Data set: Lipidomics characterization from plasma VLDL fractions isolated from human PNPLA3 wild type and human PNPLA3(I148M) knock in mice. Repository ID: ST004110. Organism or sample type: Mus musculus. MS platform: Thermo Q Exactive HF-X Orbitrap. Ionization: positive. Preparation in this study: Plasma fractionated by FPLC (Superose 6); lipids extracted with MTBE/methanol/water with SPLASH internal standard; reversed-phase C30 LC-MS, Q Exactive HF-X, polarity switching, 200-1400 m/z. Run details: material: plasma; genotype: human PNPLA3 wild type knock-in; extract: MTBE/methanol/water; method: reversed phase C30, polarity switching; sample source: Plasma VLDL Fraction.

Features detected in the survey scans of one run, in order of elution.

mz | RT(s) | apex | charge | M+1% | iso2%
549.4823 | 1327 | 1.5e5 | - | - | -
230.1752 | 1327 | 1.5e5 | - | - | -
1155.1560 | 1327 | 1.5e5 | - | - | -
311.1444 | 1327 | 1.4e5 | - | - | -
243.0195 | 1328 | 1.3e5 | - | - | -
910.8271 | 1329 | 3.2e5 | - | - | -
573.9010 | 1329 | 2.7e5 | - | - | -
787.6889 | 1329 | 2.0e5 | - | - | -
437.1936 | 1329 | 2.1e5 | - | - | -
378.3214 | 1329 | 1.6e5 | - | - | -
680.5790 | 1330 | 3.1e5 | - | - | -
857.7580 | 1330 | 2.0e5 | - | - | -
615.6194 | 1330 | 1.7e5 | - | - | -
571.4617 | 1330 | 1.6e5 | - | - | -
225.2074 | 1330 | 1.5e5 | - | - | -
381.3405 | 1330 | 1.5e5 | - | - | -
242.1248 | 1330 | 1.3e5 | - | - | -
729.6580 | 1331 | 4.2e5 | 1 | 48 | -
551.2410 | 1331 | 2.5e5 | - | - | -
745.7557 | 1331 | 2.4e5 | - | - | -
859.7621 | 1331 | 1.8e5 | - | - | -
406.3292 | 1332 | 4.7e5 | - | - | -
761.6699 | 1332 | 2.8e5 | - | - | -
729.7599 | 1332 | 2.0e5 | - | - | -
356.2854 | 1332 | 1.7e5 | - | - | -
466.3770 | 1332 | 1.7e5 | - | - | -
283.1871 | 1332 | 1.6e5 | - | - | -
204.1240 | 1332 | 1.5e5 | - | - | -
240.1454 | 1332 | 1.4e5 | - | - | -
295.2493 | 1333 | 1.8e5 | - | - | -
233.1010 | 1333 | 1.3e5 | - | - | -
785.8225 | 1334 | 1.6e5 | - | - | -
757.6935 | 1335 | 1.6e5 | - | - | -
224.9650 | 1335 | 1.5e5 | - | - | -
252.1450 | 1335 | 1.3e5 | - | - | -
725.6883 | 1336 | 2.7e5 | - | - | -
217.1197 | 1336 | 1.5e5 | - | - | -
1044.0304 | 1336 | 1.4e5 | - | - | -
241.0697 | 1336 | 1.4e5 | - | - | -
918.8496 | 1337 | 3.6e5 | 1 | 61 | -
717.7243 | 1337 | 2.7e5 | - | - | -
249.1563 | 1337 | 1.7e5 | - | - | -
224.1498 | 1337 | 1.5e5 | - | - | -
509.4749 | 1337 | 1.4e5 | - | - | -
281.1598 | 1337 | 1.4e5 | - | - | -
354.2851 | 1337 | 1.3e5 | - | - | -
862.8230 | 1337 | 1.2e5 | - | - | -
705.5908 | 1337 | 2.4e5 | - | - | -
453.3254 | 1337 | 2.0e5 | - | - | -
301.1622 | 1337 | 1.7e5 | - | - | -
647.6271 | 1337 | 1.6e5 | - | - | -
453.3983 | 1337 | 1.5e5 | - | - | -
207.1493 | 1337 | 1.4e5 | - | - | -
1182.1843 | 1338 | 1.6e5 | - | - | -
255.1450 | 1338 | 1.5e5 | - | - | -
365.1551 | 1338 | 1.4e5 | - | - | -
892.8340 | 1339 | 4.1e5 | 1 | 70 | -
673.6974 | 1339 | 3.1e5 | - | - | -
770.6905 | 1339 | 2.9e5 | - | - | -
836.8077 | 1339 | 2.7e5 | - | - | -
944.8647 | 1339 | 2.6e5 | - | - | -
746.7587 | 1339 | 1.7e5 | - | - | -
341.1571 | 1339 | 1.6e5 | - | - | -
331.2094 | 1339 | 1.6e5 | - | - | -
1124.1402 | 1339 | 1.5e5 | - | - | -
240.1081 | 1339 | 1.4e5 | - | - | -
1050.1342 | 1340 | 2.1e5 | - | - | -
310.1122 | 1340 | 1.7e5 | - | - | -
549.4822 | 1340 | 1.6e5 | - | - | -
263.0816 | 1340 | 1.6e5 | - | - | -
311.1449 | 1340 | 1.5e5 | - | - | -
335.9783 | 1340 | 1.4e5 | - | - | -
357.1519 | 1340 | 1.4e5 | - | - | -
266.1965 | 1341 | 2.4e5 | - | - | -
744.6750 | 1341 | 2.0e5 | - | - | -
911.7760 | 1341 | 2.0e5 | - | - | -
369.2978 | 1341 | 1.9e5 | - | - | -
245.1362 | 1341 | 1.7e5 | - | - | -
703.6903 | 1341 | 1.6e5 | - | - | -
1071.9400 | 1341 | 1.6e5 | - | - | -
909.9780 | 1341 | 1.4e5 | - | - | -
222.1348 | 1341 | 1.2e5 | - | - | -
888.8388 | 1342 | 4.1e5 | 1 | 50 | -
381.1496 | 1342 | 3.2e5 | - | - | -
751.6331 | 1342 | 2.2e5 | - | - | -
740.7027 | 1342 | 2.0e5 | - | - | -
266.1476 | 1342 | 2.0e5 | - | - | -
694.6901 | 1342 | 1.7e5 | - | - | -
407.3349 | 1342 | 1.7e5 | - | - | -
392.2879 | 1342 | 1.3e5 | - | - | -
958.8811 | 1343 | 4.6e5 | 1 | 88 | -
227.1002 | 1343 | 3.4e5 | - | - | -
866.8185 | 1343 | 2.8e5 | - | - | -
408.3327 | 1343 | 1.9e5 | - | - | -
757.7916 | 1343 | 1.4e5 | - | - | -
759.6734 | 1344 | 4.3e5 | - | - | -
739.7044 | 1344 | 1.9e5 | - | - | -
522.5083 | 1344 | 1.7e5 | - | - | -
279.1440 | 1345 | 1.9e5 | - | - | -
343.2457 | 1345 | 1.6e5 | - | - | -
229.1049 | 1345 | 1.6e5 | - | - | -
731.7214 | 1345 | 1.4e5 | - | - | -
356.2855 | 1345 | 1.8e5 | - | - | -
240.1455 | 1345 | 1.6e5 | - | - | -
857.8809 | 1345 | 1.6e5 | - | - | -
266.1728 | 1346 | 3.3e5 | - | - | -
722.7216 | 1347 | 1.6e5 | - | - | -
801.8177 | 1347 | 1.6e5 | - | - | -
990.8679 | 1347 | 1.6e5 | - | - | -
211.0967 | 1347 | 1.4e5 | - | - | -
830.7094 | 1347 | 1.3e5 | - | - | -
743.6782 | 1348 | 2.3e5 | - | - | -
244.1405 | 1348 | 1.9e5 | - | - | -
207.1493 | 1348 | 1.6e5 | - | - | -
1182.1834 | 1348 | 1.6e5 | - | - | -
268.1400 | 1348 | 1.3e5 | - | - | -
371.1023 | 1348 | 1.3e5 | - | - | -
308.2433 | 1349 | 2.3e5 | - | - | -
267.1568 | 1349 | 2.1e5 | - | - | -
210.0986 | 1349 | 1.6e5 | - | - | -
301.1262 | 1349 | 1.6e5 | - | - | -
271.1764 | 1349 | 1.6e5 | - | - | -
365.1549 | 1349 | 1.4e5 | - | - | -
255.1450 | 1349 | 1.4e5 | - | - | -
225.2074 | 1349 | 1.4e5 | - | - | -
766.7182 | 1351 | 2.6e5 | - | - | -
311.1447 | 1351 | 1.7e5 | - | - | -
293.1971 | 1351 | 1.4e5 | - | - | -
254.1609 | 1351 | 1.2e5 | - | - | -
908.9744 | 1352 | 1.8e5 | - | - | -
666.6023 | 1352 | 1.5e5 | - | - | -
361.0336 | 1352 | 1.2e5 | - | - | -
875.7559 | 1353 | 2.5e5 | - | - | -
261.1962 | 1353 | 1.8e5 | - | - | -
309.2036 | 1353 | 1.5e5 | - | - | -
390.2979 | 1354 | 2.6e5 | - | - | -
814.7151 | 1354 | 2.5e5 | - | - | -
1072.0616 | 1354 | 1.8e5 | - | - | -
221.1758 | 1354 | 1.7e5 | - | - | -
212.1394 | 1354 | 1.7e5 | - | - | -
829.8492 | 1354 | 1.5e5 | - | - | -
323.1826 | 1354 | 1.4e5 | - | - | -
354.2851 | 1354 | 1.2e5 | - | - | -
409.3122 | 1354 | 3.6e5 | - | - | -
726.6114 | 1354 | 2.9e5 | - | - | -
938.8549 | 1354 | 2.8e5 | 1 | 74 | -
265.1270 | 1354 | 2.1e5 | - | - | -
1077.1616 | 1354 | 2.0e5 | - | - | -
547.2893 | 1354 | 1.8e5 | - | - | -
331.2093 | 1354 | 1.7e5 | - | - | -
740.5784 | 1354 | 1.6e5 | - | - | -
1068.0779 | 1354 | 1.6e5 | - | - | -
785.8229 | 1354 | 1.6e5 | - | - | -
263.1115 | 1354 | 1.3e5 | - | - | -
813.8539 | 1354 | 1.3e5 | - | - | -
327.3005 | 1354 | 1.3e5 | - | - | -
717.6142 | 1355 | 3.0e5 | - | - | -
219.1451 | 1355 | 3.0e5 | - | - | -
769.6926 | 1355 | 2.3e5 | - | - | -
535.5027 | 1355 | 1.7e5 | - | - | -
1014.9993 | 1355 | 1.7e5 | - | - | -
325.1984 | 1355 | 1.4e5 | - | - | -
267.1436 | 1355 | 1.2e5 | - | - | -
986.8901 | 1356 | 3.6e5 | - | - | -
215.1755 | 1356 | 2.1e5 | - | - | -
757.7915 | 1356 | 2.1e5 | - | - | -
496.3850 | 1356 | 1.9e5 | - | - | -
221.1013 | 1356 | 1.7e5 | - | - | -
248.1120 | 1356 | 1.6e5 | - | - | -
329.1571 | 1356 | 1.5e5 | - | - | -
425.2872 | 1356 | 1.4e5 | - | - | -
327.1777 | 1356 | 1.3e5 | - | - | -
205.0748 | 1356 | 1.1e5 | - | - | -
469.3935 | 1357 | 1.6e5 | - | - | -
341.1568 | 1357 | 1.5e5 | - | - | -
369.2978 | 1358 | 1.7e5 | - | - | -
243.1566 | 1359 | 2.1e5 | - | - | -
311.1447 | 1359 | 1.6e5 | - | - | -
365.1923 | 1359 | 1.5e5 | - | - | -
240.1453 | 1359 | 1.5e5 | - | - | -
207.0853 | 1360 | 3.6e5 | - | - | -
297.1671 | 1360 | 1.7e5 | - | - | -
263.0815 | 1360 | 1.6e5 | - | - | -
281.1596 | 1361 | 1.7e5 | - | - | -
453.3983 | 1361 | 1.4e5 | - | - | -
701.7291 | 1362 | 2.3e5 | - | - | -
605.6004 | 1362 | 2.1e5 | - | - | -
210.0986 | 1362 | 1.7e5 | - | - | -
338.2173 | 1362 | 4.0e5 | - | - | -
225.2073 | 1362 | 1.9e5 | - | - | -
288.2177 | 1362 | 1.7e5 | - | - | -
283.1871 | 1362 | 1.7e5 | - | - | -
240.1528 | 1362 | 1.6e5 | - | - | -
209.1537 | 1363 | 3.7e5 | - | - | -
723.5118 | 1363 | 3.6e5 | - | - | -
477.4784 | 1363 | 3.3e5 | - | - | -
360.1808 | 1363 | 3.2e5 | - | - | -
263.1492 | 1363 | 3.0e5 | - | - | -
450.3370 | 1363 | 2.6e5 | - | - | -
542.4268 | 1363 | 1.9e5 | - | - | -
